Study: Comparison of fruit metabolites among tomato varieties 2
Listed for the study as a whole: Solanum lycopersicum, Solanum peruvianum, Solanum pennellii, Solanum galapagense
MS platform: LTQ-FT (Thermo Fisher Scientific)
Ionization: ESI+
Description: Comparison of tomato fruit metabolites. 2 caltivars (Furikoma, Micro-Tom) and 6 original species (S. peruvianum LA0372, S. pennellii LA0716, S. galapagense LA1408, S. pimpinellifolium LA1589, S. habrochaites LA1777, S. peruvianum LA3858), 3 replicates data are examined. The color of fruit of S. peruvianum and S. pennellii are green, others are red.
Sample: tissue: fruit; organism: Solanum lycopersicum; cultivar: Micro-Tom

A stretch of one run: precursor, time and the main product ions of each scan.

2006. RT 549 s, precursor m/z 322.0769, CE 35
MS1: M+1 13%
130.083: 100

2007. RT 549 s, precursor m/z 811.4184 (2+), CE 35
666.311: 18 / 680.249: 50 / 680.973: 17 / 722.942: 17 / 728.386: 6 / 736.776: 100 / 737.491: 35 / 788.563: 28 / 793.711: 8 / 1066.561: 9 / 1164.579: 12 / 1165.581: 20 / 1166.590: 7 / 1222.544: 7

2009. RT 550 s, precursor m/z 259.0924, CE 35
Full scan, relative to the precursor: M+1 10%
130.069: 100

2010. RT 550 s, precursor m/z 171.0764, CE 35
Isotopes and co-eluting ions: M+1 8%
72.992: 9 / 86.041: 7 / 101.097: 14 / 112.988: 37 / 125.949: 9 / 127.151: 26 / 130.142: 7 / 135.164: 27 / 138.957: 24 / 141.138: 8 / 151.021: 8 / 153.135: 100 / 154.184: 8 / 161.978: 35

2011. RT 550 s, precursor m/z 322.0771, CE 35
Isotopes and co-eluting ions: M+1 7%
130.078: 100 / 193.151: 6

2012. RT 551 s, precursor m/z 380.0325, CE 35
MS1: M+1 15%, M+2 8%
311.976: 100

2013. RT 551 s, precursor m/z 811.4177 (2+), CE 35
666.257: 12 / 679.792: 7 / 680.451: 39 / 681.422: 4 / 723.001: 12 / 736.912: 100 / 737.954: 5 / 788.475: 18 / 793.561: 7 / 1066.467: 5 / 1164.476: 7 / 1165.449: 17 / 1222.495: 7

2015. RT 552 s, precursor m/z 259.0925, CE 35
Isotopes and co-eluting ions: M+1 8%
130.080: 100

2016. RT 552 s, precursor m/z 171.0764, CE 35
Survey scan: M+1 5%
73.102: 10 / 98.109: 5 / 99.130: 10 / 109.097: 20 / 111.045: 26 / 112.948: 8 / 125.075: 23 / 127.132: 25 / 128.962: 37 / 135.086: 8 / 139.050: 56 / 147.065: 18 / 153.168: 100 / 162.027: 16

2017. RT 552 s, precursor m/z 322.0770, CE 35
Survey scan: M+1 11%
129.983: 100

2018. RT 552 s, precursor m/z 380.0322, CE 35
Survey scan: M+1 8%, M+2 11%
311.961: 100

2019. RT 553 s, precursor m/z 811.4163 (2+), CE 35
666.282: 14 / 680.260: 50 / 680.958: 15 / 722.829: 13 / 736.815: 100 / 737.535: 22 / 788.298: 16 / 789.042: 9 / 793.743: 9 / 1066.494: 7 / 1164.503: 6 / 1165.473: 19 / 1166.484: 6 / 1222.523: 9
